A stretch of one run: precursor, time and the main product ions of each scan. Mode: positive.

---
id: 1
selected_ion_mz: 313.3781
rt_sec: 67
mz: [257.194,294.044,296.063,123.058,295.039,151.085,291.343,168.047,280.206,291.053,125.114,135.142,163.139,193.121,199.022,266.046,162.116,220.807]
RelativeIntensity: [1000,852,678,596,491,428,397,382,364,355,343,336,335,333,321,297,296,293]

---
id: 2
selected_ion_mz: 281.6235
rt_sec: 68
mz: [180.027,247.213,263.180,249.055,265.197,182.033,153.001,181.055,262.095,252.056,264.008,205.050,149.159,265.897,121.049,220.113,148.022,230.059]
RelativeIntensity: [1000,196,180,153,144,132,106,98,97,90,68,61,54,47,46,44,39,35]

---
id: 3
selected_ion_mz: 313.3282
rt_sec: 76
mz: [294.083,257.211,109.108,295.175,296.020,149.041,253.061,238.957,293.203,248.971,284.200,123.055,283.932,221.127,173.061,165.171,211.991,291.335]
RelativeIntensity: [1000,833,732,705,626,625,496,491,485,437,421,365,328,324,323,322,317,311]

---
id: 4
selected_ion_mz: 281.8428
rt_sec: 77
mz: [180.031,247.204,265.202,263.118,181.996,152.983,249.068,180.956,163.088,135.134,149.074,177.152,148.045,205.009,248.052,111.120,263.904,245.222]
RelativeIntensity: [1000,236,213,146,108,99,84,74,57,55,50,50,39,39,37,37,31,31]

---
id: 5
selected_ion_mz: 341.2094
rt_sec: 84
mz: [321.134,281.137,322.090,323.016,320.115,103.067,162.898,280.188,313.024,324.244,282.210,137.125,312.123,285.242,281.987,277.959,329.990,158.990]
RelativeIntensity: [1000,763,754,516,377,376,355,340,339,315,301,294,290,283,276,270,246,245]

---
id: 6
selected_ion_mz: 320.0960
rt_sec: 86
mz: [290.024,283.107,301.073,302.173,231.041,265.108,284.030,218.969,303.064,189.964,248.984,257.117,259.014,300.050,291.033,266.866,151.029,268.112]
RelativeIntensity: [1000,931,842,419,298,255,212,187,185,172,130,127,122,121,112,111,98,97]

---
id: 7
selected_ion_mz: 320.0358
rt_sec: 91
mz: [301.066,290.094,283.052,302.148,300.193,267.049,231.069,257.104,161.961,265.116,284.086,288.927,303.075,189.012,189.942,206.075,296.933,261.009]
RelativeIntensity: [1000,901,885,386,349,261,212,205,166,161,152,137,134,110,109,101,85,83]

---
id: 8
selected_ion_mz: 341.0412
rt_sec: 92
mz: [322.275,321.040,209.067,323.100,285.231,109.042,265.197,324.971,284.986,279.233,137.057,300.022,243.022,312.125,179.192,157.897,313.039,266.281]
RelativeIntensity: [1000,511,508,468,375,348,345,298,288,264,237,216,214,211,209,204,204,202]

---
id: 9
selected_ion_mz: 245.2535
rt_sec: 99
mz: [120.068,217.062,226.030,189.108,136.147,207.061,216.842,225.167,220.849,135.075,180.084,150.991,183.036,217.196,185.179,226.957,197.065,212.050]
RelativeIntensity: [1000,651,514,292,277,228,198,188,181,170,164,162,155,147,147,128,120,120]

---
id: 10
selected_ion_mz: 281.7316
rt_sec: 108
mz: [180.024,247.197,265.255,153.041,263.131,249.066,181.962,181.010,205.038,135.125,219.992,109.093,163.110,262.055,149.082,245.199,150.048,120.068]
RelativeIntensity: [1000,295,200,154,136,119,108,86,73,68,65,59,58,54,53,50,49,47]

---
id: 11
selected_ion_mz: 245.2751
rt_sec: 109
mz: [120.118,217.022,228.007,225.981,227.042,226.828,215.033,135.094,172.141,184.895,190.084,136.071,225.112,115.991,203.928,183.053,198.071,197.114]
RelativeIntensity: [1000,653,262,235,181,172,167,165,147,145,105,99,96,88,87,85,79,79]

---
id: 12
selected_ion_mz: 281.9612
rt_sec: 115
mz: [180.037,247.204,265.136,263.169,182.019,181.035,205.034,153.051,236.219,249.073,245.215,231.055,135.062,248.017,177.161,252.072,163.119,149.092]
RelativeIntensity: [1000,324,323,195,159,102,83,78,70,67,65,63,59,59,50,46,44,44]

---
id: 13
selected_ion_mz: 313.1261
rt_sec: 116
mz: [257.166,292.950,109.113,237.102,123.145,239.157,265.985,221.080,294.981,282.017,137.109,172.151,160.917,253.243,172.976,276.913,294.068,183.115]
RelativeIntensity: [1000,871,804,794,702,625,541,413,402,401,394,385,385,378,348,340,329,328]

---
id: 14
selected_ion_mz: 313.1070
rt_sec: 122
mz: [257.257,293.133,221.187,109.127,254.095,157.122,103.060,282.851,294.937,295.171,294.019,282.272,228.272,226.108,137.060,121.146,172.175,159.151]
RelativeIntensity: [1000,852,729,687,678,477,426,408,362,347,336,336,326,318,312,303,290,288]

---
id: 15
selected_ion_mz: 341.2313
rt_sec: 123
mz: [322.292,265.066,312.139,323.260,282.318,323.990,321.303,280.915,281.141,285.260,137.039,270.087,286.311,295.931,300.079,198.053,150.828,222.084]
RelativeIntensity: [1000,979,916,834,812,678,583,583,540,531,516,466,460,419,339,332,305,300]

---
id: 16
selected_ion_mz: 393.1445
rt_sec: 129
mz: [268.144,148.989,269.061,279.133,355.984,333.966,267.126,251.023,322.146,265.129,251.239,309.012,323.208,332.804,374.251,385.344,333.094,149.960]
RelativeIntensity: [1000,481,325,273,256,253,229,140,115,111,103,101,98,97,95,92,90,90]

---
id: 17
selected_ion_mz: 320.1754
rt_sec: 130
mz: [301.095,290.097,230.965,282.971,302.099,300.228,267.035,284.170,303.081,272.063,157.091,257.117,281.243,283.142,247.095,162.056,187.070,204.947]
RelativeIntensity: [1000,528,285,255,246,244,229,218,202,197,178,169,128,100,94,88,82,80]

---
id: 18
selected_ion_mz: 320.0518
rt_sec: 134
mz: [301.073,283.104,290.041,231.058,267.013,161.942,302.097,283.997,299.983,297.790,300.276,290.909,202.943,219.002,293.849,258.873,264.975,189.930]
RelativeIntensity: [1000,366,326,204,195,173,159,145,142,132,114,104,86,70,69,63,63,62]

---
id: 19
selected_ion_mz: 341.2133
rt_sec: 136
mz: [323.102,322.200,265.311,281.164,163.177,247.026,321.255,304.225,230.990,312.057,135.056,193.227,247.235,306.897,228.058,136.897,314.899,142.053]
RelativeIntensity: [1000,986,969,805,553,493,470,417,409,347,321,315,310,292,247,231,230,219]

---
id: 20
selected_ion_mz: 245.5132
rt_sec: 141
mz: [120.051,216.989,227.850,228.088,211.999,217.183,198.151,226.040,181.012,202.772,228.810,185.049,217.928,213.834,183.021,242.834,163.053,239.740]
RelativeIntensity: [1000,478,239,225,216,180,160,150,97,84,76,75,72,70,65,65,63,56]

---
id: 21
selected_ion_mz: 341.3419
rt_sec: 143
mz: [282.258,322.126,285.346,323.181,324.915,312.126,265.106,178.022,109.097,306.366,339.830,213.978,281.004,325.841,249.223,324.173,335.369,201.206]
RelativeIntensity: [1000,638,544,500,462,402,326,316,262,245,225,215,209,203,193,180,176,175]

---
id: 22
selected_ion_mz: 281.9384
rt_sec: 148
mz: [179.993,247.218,265.197,263.160,205.071,181.009,182.033,153.021,149.103,135.128,249.098,125.055,163.166,154.007,252.047,245.226,177.083,247.992]
RelativeIntensity: [1000,278,200,178,122,121,121,108,93,85,75,58,53,47,45,41,38,37]

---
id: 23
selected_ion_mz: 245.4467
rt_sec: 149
mz: [120.095,217.028,235.993,226.029,217.177,103.118,199.087,175.094,211.931,120.966,130.999,200.140,108.136,147.959,189.123,227.935,228.113,216.178]
RelativeIntensity: [1000,916,320,310,281,272,244,226,225,221,180,156,155,151,150,148,126,121]

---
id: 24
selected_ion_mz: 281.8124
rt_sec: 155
mz: [180.021,247.193,265.188,263.008,153.054,249.083,149.131,177.109,205.013,263.244,262.124,121.086,181.010,182.050,125.058,222.051,245.226,152.041]
RelativeIntensity: [1000,338,193,131,122,106,105,82,78,76,64,54,54,48,45,44,42,41]

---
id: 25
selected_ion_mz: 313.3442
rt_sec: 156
mz: [137.030,284.083,151.143,257.180,294.031,181.084,139.085,109.118,149.014,239.140,135.022,277.056,227.084,253.962,187.098,274.244,195.089,176.991]
RelativeIntensity: [1000,672,631,624,416,406,399,338,334,312,305,282,279,277,272,260,238,234]

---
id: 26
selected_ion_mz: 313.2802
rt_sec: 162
mz: [294.019,176.933,237.266,293.137,277.068,270.099,123.068,295.998,181.184,257.169,208.115,109.065,296.316,151.118,250.125,295.131,239.016,279.209]
RelativeIntensity: [1000,841,751,713,614,559,546,510,451,430,416,405,393,339,330,327,320,305]

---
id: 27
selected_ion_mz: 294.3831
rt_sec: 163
mz: [163.028,275.134,276.018,277.105,112.125,242.867,154.053,270.709,282.858,151.104,215.022,107.116,107.978,250.833,247.928,235.022,271.811,198.116]
RelativeIntensity: [1000,811,664,645,530,427,387,373,349,342,338,302,291,291,282,270,232,225]

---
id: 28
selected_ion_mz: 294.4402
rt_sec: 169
mz: [275.126,232.930,276.875,233.093,277.201,267.897,206.866,208.990,251.178,167.113,276.086,221.022,195.093,181.053,238.928,197.089,121.147,247.144]
RelativeIntensity: [1000,996,946,888,695,602,553,494,486,474,458,457,444,419,411,400,400,398]

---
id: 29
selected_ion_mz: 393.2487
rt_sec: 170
mz: [268.108,134.108,269.169,279.208,148.976,374.981,374.040,213.007,358.167,267.158,290.995,366.241,376.315,322.235,370.978,376.121,373.303,328.971]
RelativeIntensity: [1000,337,304,248,233,216,195,195,191,181,171,149,147,140,139,135,134,127]

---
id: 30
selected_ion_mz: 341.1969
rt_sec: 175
mz: [323.047,322.180,321.099,281.103,304.871,282.201,171.095,324.216,303.810,312.020,278.141,322.371,323.715,294.140,309.159,280.064,150.991,268.046]
RelativeIntensity: [1000,589,472,411,372,365,333,328,328,279,270,258,251,216,213,211,205,200]

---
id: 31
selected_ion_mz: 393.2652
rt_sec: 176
mz: [268.164,267.112,374.102,376.167,313.297,148.953,351.839,269.093,211.085,149.939,333.000,251.093,376.359,375.072,377.070,257.040,299.897,390.792]
RelativeIntensity: [1000,301,278,277,243,226,196,192,171,157,146,144,143,132,128,123,122,119]

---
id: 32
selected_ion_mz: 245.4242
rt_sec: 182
mz: [217.093,120.086,227.020,232.022,203.866,175.022,173.053,158.918,201.147,225.861,199.189,228.018,199.959,129.053,228.937,107.115,215.803,167.898]
RelativeIntensity: [1000,784,314,150,117,103,99,94,92,85,84,83,79,77,66,65,62,61]

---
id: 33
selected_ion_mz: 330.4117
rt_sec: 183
mz: [313.238,152.014,312.074,311.115,311.843,265.910,295.080,133.999,247.866,153.126,288.067,297.059,166.969,271.897,189.244]
RelativeIntensity: [1000,406,139,91,83,69,55,48,45,40,39,35,33,33,31]

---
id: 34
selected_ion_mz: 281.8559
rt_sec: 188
mz: [180.017,247.211,265.236,263.159,249.046,205.085,245.164,261.979,149.092,181.039,191.205,121.098,182.028,123.105,177.183,190.931,247.991,221.031]
RelativeIntensity: [1000,410,227,159,131,87,86,84,76,72,67,65,61,59,49,45,43,41]

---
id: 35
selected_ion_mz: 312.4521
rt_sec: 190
mz: [177.024,145.021,187.995,146.031,188.975,178.054,117.146,293.089,295.109,176.032]
RelativeIntensity: [1000,638,596,77,68,60,49,34,33,32]

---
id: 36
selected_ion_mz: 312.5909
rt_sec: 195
mz: [176.987,188.023,145.060,293.101,295.066,175.037,294.281,177.980,293.892,251.940,188.959,161.095,138.089,239.179,176.103,310.775,265.992,171.116]
RelativeIntensity: [1000,626,603,262,127,83,78,77,75,70,67,58,56,54,48,40,39,38]

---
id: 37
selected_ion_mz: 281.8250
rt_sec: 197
mz: [180.026,265.189,247.183,263.158,182.011,249.084,181.012,205.053,149.117,152.985,264.084,111.070,245.263,244.895,163.153,262.105,121.100,252.143]
RelativeIntensity: [1000,310,240,167,119,104,97,88,64,61,57,53,52,45,43,42,40,39]

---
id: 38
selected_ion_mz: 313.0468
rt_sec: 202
mz: [188.003,176.993,145.064,177.218,109.053,283.016,295.160,297.144,294.710,276.992,294.049,296.746,123.059,292.912,254.045,280.113,181.147,180.043]
RelativeIntensity: [1000,847,337,323,313,276,249,247,237,225,223,216,199,197,196,180,173,172]

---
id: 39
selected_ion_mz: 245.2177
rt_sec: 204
mz: [120.082,217.140,227.034,199.069,226.102,133.999,215.116,136.051,203.000,182.959,225.106,198.050,159.024,129.084,190.166,154.990,173.080,201.897]
RelativeIntensity: [1000,414,363,312,249,243,194,178,146,128,119,119,118,110,109,100,94,77]

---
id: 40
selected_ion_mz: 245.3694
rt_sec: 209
mz: [226.032,120.096,227.079,217.073,228.134,215.070,118.991,188.929,198.957,132.972,208.058,213.933,197.928,173.209,121.053,189.127,131.059,208.897]
RelativeIntensity: [1000,761,411,352,307,172,111,97,84,84,82,79,73,68,66,58,57,55]

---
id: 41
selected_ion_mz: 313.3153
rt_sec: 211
mz: [188.021,169.047,294.052,123.161,237.183,145.029,295.010,151.141,267.114,253.966,296.004,111.012,137.102,143.128,238.998,176.879,293.678,263.136]
RelativeIntensity: [1000,618,611,585,551,404,372,369,337,332,316,296,244,243,240,224,221,218]

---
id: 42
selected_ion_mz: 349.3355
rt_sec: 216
mz: [322.057,331.118,330.054,332.139,291.899,334.933,185.077,335.959,316.118,172.024,330.295,288.055,303.869,290.808,314.992,275.097,259.805,330.860]
RelativeIntensity: [1000,930,758,622,492,419,358,354,347,333,329,315,301,269,258,227,225,214]

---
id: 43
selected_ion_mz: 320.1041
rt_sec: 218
mz: [301.054,290.043,283.083,302.070,291.013,303.050,231.023,300.035,300.339,284.088,157.031,219.135,162.011,275.145,267.018,190.057,216.956,288.908]
RelativeIntensity: [1000,572,567,379,297,202,177,147,134,132,128,128,110,108,107,97,96,94]

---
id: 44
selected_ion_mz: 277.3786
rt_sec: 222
mz: [249.097,136.066,259.127,250.154,232.064,258.067,137.015,171.061,257.875,107.009,204.102,119.003,260.037,247.190,217.144,109.115,147.050,235.128]
RelativeIntensity: [1000,865,187,170,129,90,85,68,68,67,55,54,54,44,43,35,33,33]

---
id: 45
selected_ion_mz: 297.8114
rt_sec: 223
mz: [280.044,180.025,279.158,235.945,278.079,254.939,265.991,265.009,153.073,182.087,252.106,272.241,273.039,263.995,270.057,281.075]
RelativeIntensity: [1000,641,198,141,79,61,56,54,47,44,42,38,38,37,32,32]

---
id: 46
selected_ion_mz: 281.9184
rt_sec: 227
mz: [180.015,247.213,265.195,263.177,146.994,153.060,181.995,249.035,188.060,145.053,111.118,149.068,262.092,148.040,180.960,109.128,264.021,163.112]
RelativeIntensity: [1000,510,500,282,194,173,167,132,115,104,80,78,77,77,75,72,72,68]

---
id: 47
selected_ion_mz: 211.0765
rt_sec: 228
mz: [191.099,155.134,183.049,191.835,171.181,179.964,138.084,174.834,192.183,175.062,193.002,162.928,193.865,208.928,177.084,178.052,194.985]
RelativeIntensity: [1000,937,865,701,512,415,385,286,241,222,200,198,195,195,193,87,86]

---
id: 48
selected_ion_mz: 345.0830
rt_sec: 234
mz: [313.044,314.000,169.000,327.118,326.040,325.025,307.132,314.173,328.094]
RelativeIntensity: [1000,180,148,146,61,50,47,40,37]

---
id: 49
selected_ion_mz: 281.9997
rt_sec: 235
mz: [180.019,247.192,265.168,181.998,262.061,163.116,145.009,264.148,263.053,153.026,147.019,166.024,121.068,149.046,249.052,205.053,180.923,147.940]
RelativeIntensity: [1000,365,256,128,128,120,94,91,89,81,80,77,73,70,66,65,63,63]

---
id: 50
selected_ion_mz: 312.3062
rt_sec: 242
mz: [177.024,145.042,188.014,117.039,177.993,295.156,146.048,175.051,293.217,206.039,176.058]
RelativeIntensity: [1000,767,621,73,73,61,53,48,47,34,33]

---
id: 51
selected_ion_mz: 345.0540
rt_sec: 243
mz: [327.099,313.107,219.041,308.982,137.015,307.072,326.110,325.059,327.981,218.064,285.105,308.069,284.081,327.249,205.062,314.027,286.021,177.036]
RelativeIntensity: [1000,986,697,501,489,444,405,363,315,276,265,233,188,163,156,141,134,128]

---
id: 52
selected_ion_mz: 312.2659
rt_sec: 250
mz: [177.006,145.017,187.968,293.197,295.083,267.020,281.039,239.084,178.001,266.057,146.003,294.130,227.048,249.026,257.094,188.956,198.954,269.211]
RelativeIntensity: [1000,854,480,317,236,192,159,151,150,150,134,120,111,106,102,95,92,89]

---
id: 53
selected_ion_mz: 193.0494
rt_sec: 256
mz: [173.089,175.119,162.928,174.865,176.185,106.959,175.959,173.927,165.957,145.081,165.017,191.105,148.987]
RelativeIntensity: [1000,750,581,343,310,280,267,239,217,197,151,94,80]

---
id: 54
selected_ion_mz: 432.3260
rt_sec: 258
mz: [415.209,403.102,416.172,414.119,404.155,413.187,396.070,327.081,371.909]
RelativeIntensity: [1000,333,188,86,61,53,47,37,36]

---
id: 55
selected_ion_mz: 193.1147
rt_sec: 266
mz: [174.959,172.949,107.053,133.022,164.209,145.928,168.897,177.116,164.893,134.892]
RelativeIntensity: [1000,746,670,625,302,262,234,115,97,91]

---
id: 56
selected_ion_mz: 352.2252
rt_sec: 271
mz: [334.093,332.042,334.973,307.027,333.802,303.990,303.116,315.983,216.961,332.280,289.111,343.084,291.116,251.022,256.901,233.172,320.115,273.865]
RelativeIntensity: [1000,912,853,685,551,418,393,389,347,302,286,239,191,184,180,173,166,163]

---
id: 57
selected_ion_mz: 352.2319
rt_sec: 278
mz: [334.062,333.106,332.209,335.078,205.971,208.107,346.272,289.058,291.076,128.084,193.069,248.929,307.065,310.053,256.909,309.026,315.032,321.034]
RelativeIntensity: [1000,754,514,457,310,299,293,261,251,233,231,230,223,218,211,199,196,196]

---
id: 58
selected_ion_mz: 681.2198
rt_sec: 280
mz: [644.033,645.091,619.078,662.927,664.184,621.107,645.922,649.221,663.846,552.219,634.904,373.155,661.244,621.857,642.044,603.959,642.928,663.216]
RelativeIntensity: [1000,637,580,542,505,490,460,437,436,411,409,363,360,326,297,287,287,272]

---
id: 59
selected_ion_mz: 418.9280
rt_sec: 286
mz: [249.074,401.103,250.080,219.063,387.077,402.126,217.054,385.064,367.043,182.993,221.123,355.107,399.117,368.078,359.048]
RelativeIntensity: [1000,497,194,104,103,96,64,60,57,52,52,52,47,35,31]

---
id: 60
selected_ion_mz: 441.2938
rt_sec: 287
mz: [411.069,151.989,412.108,410.096,422.132,381.040,395.005,413.044,326.171,404.997,423.180,422.993,424.173,425.022,397.006,152.997,325.133,403.836]
RelativeIntensity: [1000,371,307,240,223,170,163,139,124,113,112,110,103,87,82,71,61,57]

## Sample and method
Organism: Fungi
Acquired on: amaZon X
Preparation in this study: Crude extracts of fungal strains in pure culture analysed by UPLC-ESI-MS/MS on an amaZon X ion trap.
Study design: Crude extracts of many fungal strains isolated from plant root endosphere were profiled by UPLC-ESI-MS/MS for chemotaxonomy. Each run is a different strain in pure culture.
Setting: root endosphere isolate
Method: UPLC-ESI-MS/MS, amaZon X
Material: crude extract of pure fungal culture
Project: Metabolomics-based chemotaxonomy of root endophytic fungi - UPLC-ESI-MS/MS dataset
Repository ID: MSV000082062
